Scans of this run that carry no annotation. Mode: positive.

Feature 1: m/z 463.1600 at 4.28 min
275.0080 <14>
351.0391 <21>
407.1017 <100>
463.1644 <31>

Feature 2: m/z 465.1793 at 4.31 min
331.2100 <4>
377.0871 <2>
387.1751 <63>
409.0743 <49>
433.1176 <100>

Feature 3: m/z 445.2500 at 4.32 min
163.1660 <5>
183.0799 <8>
197.1752 <14>
241.2039 <8>
245.1364 <5>
259.1095 <5>
263.2652 <6>
268.2712 <4>
269.0015 <7>
289.1834 <12>
301.3536 <9>
313.1629 <19>
317.0877 <7>
341.1454 <14>
342.7002 <7>
361.0298 <13>
362.9557 <4>
373.3814 <10>
377.1843 <9>
382.0818 <15>
385.2166 <34>
387.1711 <18>
388.2226 <22>
389.1510 <6>
390.9879 <9>
399.1435 <6>
399.7692 <7>
401.2086 <4>
403.0356 <7>
407.1104 <8>
409.2599 <15>
413.2638 <6>
426.1713 <5>
427.1908 <100>
429.3153 <56>
431.2055 <7>

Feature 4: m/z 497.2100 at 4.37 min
197.0310 <13>
301.1838 <3>
371.2394 <3>
401.2147 <39>
419.2122 <100>
439.2044 <3>
440.1566 <10>
441.1278 <17>
447.1455 <22>
454.8782 <4>
465.1719 <55>
466.1786 <3>
479.1934 <26>

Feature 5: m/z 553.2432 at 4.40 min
465.1505 <10>
466.1532 <12>
493.2281 <3>
495.1561 <100>
534.4469 <2>
535.3209 <5>
544.1434 <7>
544.9265 <7>

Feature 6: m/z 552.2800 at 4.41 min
407.2939 <3>
437.2800 <2>
465.1023 <100>
465.9844 <4>
477.5595 <2>
479.4543 <3>
480.7632 <3>
491.2112 <3>
492.3514 <6>
493.2065 <5>
494.1080 <8>
500.0147 <3>
504.3294 <5>
522.1873 <3>
534.3823 <10>
535.3354 <8>
540.3693 <3>
543.2957 <4>
543.9017 <16>
544.7254 <4>

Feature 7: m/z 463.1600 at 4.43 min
275.0080 <9>
351.0392 <19>
407.1019 <100>
463.1648 <26>

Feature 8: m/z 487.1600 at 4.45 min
439.9515 <2>
469.2894 <1>
477.9483 <1>
482.0378 <1>
487.1602 <100>

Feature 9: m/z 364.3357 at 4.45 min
133.0841 <4>
134.0904 <6>
137.1124 <2>
163.0948 <3>
163.1170 <22>
164.1013 <5>
164.1231 <69>
165.1287 <2>
173.0791 <3>
174.0852 <3>
191.0899 <2>
191.1119 <5>
192.0960 <7>
192.1181 <8>
204.0994 <3>
205.1053 <51>
206.1114 <100>
207.1174 <24>
224.1445 <48>
225.1497 <2>
303.3093 <18>
304.3156 <57>
332.3101 <2>
345.3208 <4>
346.3283 <4>

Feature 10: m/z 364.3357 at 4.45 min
205.1716 <6>
206.1445 <11>
224.1837 <97>
225.1725 <6>
304.3497 <25>
331.4063 <51>
332.3232 <100>
332.9471 <3>
344.3780 <4>
345.3803 <18>
346.3631 <17>

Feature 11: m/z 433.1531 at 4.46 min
146.9942 <3>
320.9908 <25>
347.0555 <5>
377.0607 <100>
377.7099 <3>
387.1776 <3>
388.1558 <4>
396.2139 <6>
397.2484 <2>
414.2890 <5>
415.3497 <3>

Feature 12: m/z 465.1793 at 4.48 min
331.1460 <4>
377.0970 <3>
387.2022 <62>
409.1069 <24>
433.1712 <100>

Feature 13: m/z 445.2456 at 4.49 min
114.1135 <7>
120.9914 <14>
124.1157 <10>
169.2071 <10>
191.1687 <7>
199.2001 <7>
214.2481 <6>
229.1309 <8>
271.9242 <8>
294.1748 <7>
295.2772 <8>
313.1143 <16>
315.0430 <23>
328.9810 <13>
341.3214 <16>
346.0546 <7>
357.4008 <8>
360.2177 <9>
363.3420 <12>
368.8482 <6>
371.2474 <31>
382.2941 <26>
384.2364 <11>
385.3528 <21>
387.3692 <14>
389.3309 <26>
399.3899 <12>
403.9640 <10>
407.1101 <5>
409.3555 <26>
413.4294 <7>
415.0134 <10>
416.0738 <9>
427.3108 <100>
429.1346 <51>
436.7342 <22>

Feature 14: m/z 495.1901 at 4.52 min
313.0990 <2>
369.1406 <16>
439.1013 <100>

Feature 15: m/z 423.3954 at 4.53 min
137.0543 <5>
151.1422 <4>
179.1283 <7>
207.1800 <5>
213.2092 <5>
229.1999 <6>
240.1909 <16>
249.1736 <5>
250.2958 <6>
253.1238 <5>
263.1229 <6>
265.1889 <6>
277.2685 <7>
295.1016 <7>
297.2426 <5>
309.2339 <8>
333.3767 <6>
335.2984 <10>
339.2965 <6>
349.3186 <6>
359.3833 <5>
361.2647 <6>
363.2819 <25>
364.4352 <23>
365.2833 <25>
366.0828 <5>
367.2230 <50>
367.9281 <5>
377.4173 <13>
379.1364 <5>
387.3863 <10>
388.4258 <8>
391.1615 <6>
394.1347 <6>
405.2303 <100>
406.4006 <18>

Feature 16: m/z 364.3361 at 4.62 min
133.0840 <5>
134.0902 <5>
163.0944 <3>
163.1168 <21>
164.1013 <5>
164.1230 <70>
165.1285 <2>
173.0786 <3>
174.0847 <3>
191.1118 <5>
192.0958 <7>
192.1179 <7>
204.0995 <3>
205.1051 <52>
206.1113 <100>
207.1174 <23>
224.1444 <40>
303.3091 <18>
304.3154 <49>
345.3206 <3>
346.3270 <4>

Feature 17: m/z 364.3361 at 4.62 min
205.1322 <5>
206.1293 <10>
207.2037 <2>
224.1679 <89>
225.1624 <6>
303.3496 <10>
304.3136 <23>
331.3421 <39>
332.3184 <100>
344.3680 <2>
345.3512 <17>
346.3351 <18>
347.2213 <3>

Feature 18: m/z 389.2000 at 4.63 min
175.0155 <6>
176.0183 <4>
177.0200 <5>
231.0777 <2>
232.0814 <3>
233.0828 <3>
276.0706 <6>
277.0726 <7>
331.1297 <3>
332.1337 <29>
333.1356 <100>
389.1979 <16>

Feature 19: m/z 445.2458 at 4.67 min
113.0887 <34>
253.0949 <25>
259.2604 <22>
265.2649 <11>
267.2496 <28>
272.0478 <15>
287.2203 <29>
295.2635 <18>
305.1279 <5>
307.2141 <19>
333.0830 <28>
334.1706 <29>
365.6839 <25>
373.3321 <9>
382.2874 <52>
384.9569 <56>
389.1837 <38>
409.2024 <40>
427.2180 <94>
428.2626 <100>
429.0227 <40>

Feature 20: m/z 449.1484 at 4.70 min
147.1168 <5>
260.9923 <32>
337.0239 <53>
354.1910 <7>
392.1447 <3>
393.0863 <100>
449.1489 <42>

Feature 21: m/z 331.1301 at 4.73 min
120.0979 <2>
175.0096 <64>
181.1442 <5>
227.0950 <10>
231.0328 <40>
243.1078 <4>
253.1959 <4>
269.3238 <3>
271.1335 <9>
272.2206 <2>
275.0669 <100>
275.7408 <3>
285.2792 <8>
287.0797 <3>
289.1738 <4>
299.2964 <7>
313.2109 <33>
314.2730 <8>

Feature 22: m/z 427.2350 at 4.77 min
123.0745 <9>
136.9023 <7>
183.0198 <7>
185.1546 <65>
203.1126 <13>
209.0369 <7>
211.2494 <10>
225.2580 <7>
228.8657 <7>
251.2592 <8>
269.1762 <63>
287.2863 <8>
291.1624 <6>
295.1796 <10>
297.2285 <34>
309.2542 <11>
311.3815 <14>
315.2686 <100>
322.9859 <11>
339.2860 <18>
341.9249 <6>
351.1635 <9>
355.2024 <7>
364.7089 <7>
366.1341 <12>
367.1294 <38>
369.3103 <13>
381.3106 <28>
382.9792 <9>
385.0411 <10>
386.1709 <15>
391.1603 <11>
395.2891 <7>
406.2679 <9>
409.2046 <92>
410.3333 <43>

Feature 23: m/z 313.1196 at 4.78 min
83.0538 <57>
138.1637 <9>
153.1906 <2>
175.0473 <25>
181.1252 <2>
227.1345 <8>
231.1054 <4>
256.9983 <100>
267.1801 <2>
277.3067 <2>
283.1489 <3>
295.1232 <10>

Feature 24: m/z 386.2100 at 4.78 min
165.1510 <3>
223.1150 <2>
239.1455 <3>
295.7611 <2>
313.1893 <3>
325.9781 <3>
345.1857 <3>
350.4161 <3>
354.2573 <2>
363.1251 <3>
368.4324 <25>
369.2365 <100>

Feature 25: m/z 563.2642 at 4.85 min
255.2466 <6>
293.1750 <6>
323.1957 <6>
333.1878 <15>
355.1968 <5>
357.2162 <7>
371.0508 <6>
391.2784 <6>
425.2734 <6>
433.1949 <10>
439.9784 <7>
443.1407 <8>
447.3307 <6>
449.0593 <9>
451.2916 <24>
461.2899 <9>
465.2347 <13>
469.3287 <7>
475.0560 <9>
477.8908 <8>
485.0980 <6>
486.4104 <5>
487.4308 <5>
503.1035 <42>
504.6674 <19>
505.3356 <22>
507.1628 <100>
519.0097 <19>
527.1463 <16>
528.3820 <9>
529.3711 <7>
531.3309 <12>
534.9258 <10>
544.3566 <14>
545.3606 <80>
546.2889 <21>

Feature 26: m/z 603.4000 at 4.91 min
544.2751 <2>
545.3029 <100>
585.3900 <12>
586.4290 <12>

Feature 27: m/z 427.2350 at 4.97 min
123.0048 <8>
129.0345 <6>
155.1173 <5>
159.0183 <8>
181.0689 <5>
185.1665 <44>
193.1465 <6>
203.1588 <8>
211.2028 <5>
225.2233 <9>
237.0753 <5>
253.1657 <8>
269.1939 <53>
283.0547 <6>
287.2055 <11>
293.2486 <6>
295.1597 <12>
297.1704 <19>
315.1747 <70>
329.0939 <5>
334.3298 <5>
339.3111 <9>
353.2582 <11>
360.8794 <5>
364.7403 <6>
367.2300 <36>
369.1986 <15>
371.1991 <7>
381.2483 <16>
383.1659 <7>
385.1549 <6>
386.2157 <9>
391.2175 <19>
392.4318 <6>
409.2181 <100>
410.2435 <64>

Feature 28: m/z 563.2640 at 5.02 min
369.1448 <2>
449.2312 <2>
451.1413 <3>
475.2671 <3>
499.2937 <2>
501.4387 <2>
503.2308 <5>
505.0739 <3>
506.1942 <5>
507.1322 <100>
527.2007 <3>
545.2972 <16>
546.2940 <6>
548.2865 <3>

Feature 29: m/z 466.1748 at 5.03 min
104.0635 <6>
184.0264 <11>
433.1722 <2>
448.2719 <40>
449.1099 <100>

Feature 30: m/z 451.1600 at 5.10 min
117.0099 <4>
135.0205 <2>
147.0206 <2>
165.0311 <15>
175.0154 <5>
181.0259 <2>
231.0780 <7>
260.9922 <11>
261.9958 <5>
262.9965 <3>
275.0680 <4>
313.1199 <5>
321.0291 <6>
331.1305 <100>
338.0273 <3>
339.0392 <11>
369.1826 <8>
377.0915 <41>
387.1932 <54>
394.0891 <7>
395.1013 <88>
433.1537 <53>
451.1628 <43>

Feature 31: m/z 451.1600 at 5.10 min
331.1297 <4>
387.1562 <52>
393.1456 <6>
394.2337 <27>
395.1114 <100>
433.1614 <44>

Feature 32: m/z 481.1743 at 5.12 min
165.0311 <8>
181.0261 <6>
195.0417 <45>
245.0937 <4>
283.1094 <3>
313.1201 <11>
369.0500 <12>
369.1825 <13>
425.1127 <100>
481.1748 <36>

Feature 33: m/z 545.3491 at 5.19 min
121.1071 <24>
133.1783 <11>
156.2063 <7>
277.7062 <23>
352.2810 <26>
355.1279 <16>
357.2171 <12>
361.2780 <27>
369.3641 <21>
381.4435 <13>
383.9591 <15>
390.8859 <11>
396.9433 <26>
405.2035 <15>
413.2299 <6>
429.1869 <15>
433.1117 <21>
447.0850 <14>
457.4989 <9>
473.6951 <13>
475.2153 <17>
478.7524 <55>
483.3852 <14>
485.4491 <19>
486.1635 <18>
487.2430 <32>
488.0721 <6>
489.2793 <38>
495.0829 <9>
501.2480 <6>
509.8042 <26>
510.5309 <15>
527.4474 <100>
528.3629 <56>
529.0839 <6>
536.4991 <32>

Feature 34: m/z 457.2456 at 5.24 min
97.8739 <3>
98.0961 <5>
156.1381 <100>
157.1411 <13>
170.7951 <2>
187.0143 <5>
223.8933 <3>
232.2877 <3>
250.9843 <68>
325.1554 <3>
326.1365 <3>
380.8532 <3>
393.1806 <15>
400.7291 <3>
451.3018 <3>

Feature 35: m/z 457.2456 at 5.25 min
156.1392 <100>
157.1765 <13>
187.1184 <4>
205.1501 <4>
208.9731 <3>
251.0027 <84>
253.1373 <5>
257.2896 <3>
267.0689 <4>
285.2109 <3>
293.2164 <3>
295.3207 <4>
309.1944 <3>
311.2269 <6>
325.1462 <7>
327.1002 <9>
345.2134 <8>
353.1016 <5>
369.2398 <14>
379.1628 <4>
385.2900 <4>
389.1367 <4>
391.3341 <4>
393.4494 <5>
397.2712 <15>
399.4215 <12>
401.1800 <5>
411.3642 <9>
413.3878 <10>
416.2198 <14>
416.9586 <4>
421.2859 <9>
425.3490 <4>
438.2515 <8>
439.3174 <49>
440.3352 <9>

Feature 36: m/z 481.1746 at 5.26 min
165.0312 <7>
181.0261 <8>
189.0313 <3>
195.0418 <41>
245.0938 <8>
283.1097 <3>
313.1201 <10>
369.0499 <12>
369.1826 <11>
425.1128 <100>
481.1749 <34>

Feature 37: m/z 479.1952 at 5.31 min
147.1168 <3>
149.0362 <3>
179.0468 <4>
181.0260 <37>
193.0623 <3>
245.0935 <3>
369.1826 <100>
423.1335 <4>
447.1698 <20>
479.1934 <8>

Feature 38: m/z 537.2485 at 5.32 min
95.0322 <2>
149.0438 <2>
181.0256 <7>
349.0235 <3>
369.1826 <100>
388.4352 <2>
425.0491 <5>
447.1676 <16>
454.8213 <2>
479.1785 <4>
484.7744 <2>

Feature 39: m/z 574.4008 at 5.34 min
195.1861 <4>
259.1590 <5>
322.2669 <5>
339.2259 <3>
341.3220 <3>
369.0839 <4>
381.3619 <3>
409.3853 <5>
417.2417 <4>
431.4050 <4>
451.1841 <4>
471.1989 <5>
474.2073 <4>
484.2514 <4>
486.2976 <9>
487.5610 <9>
488.3853 <12>
498.2512 <4>
502.8779 <6>
507.7594 <11>
511.1232 <11>
513.4604 <5>
514.3382 <7>
515.2783 <6>
516.4133 <6>
521.3557 <4>
522.8640 <6>
527.5854 <5>
533.2306 <3>
539.2484 <17>
542.5903 <7>
555.5371 <8>
556.4420 <26>
557.3702 <100>
565.4315 <9>
566.4038 <12>

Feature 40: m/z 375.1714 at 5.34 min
263.0468 <47>
319.1093 <100>
375.1722 <60>

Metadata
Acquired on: LTQ Velos ETD
Run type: pooled QC
Method: LC-MS/MS lipidomics, positive mode
Study: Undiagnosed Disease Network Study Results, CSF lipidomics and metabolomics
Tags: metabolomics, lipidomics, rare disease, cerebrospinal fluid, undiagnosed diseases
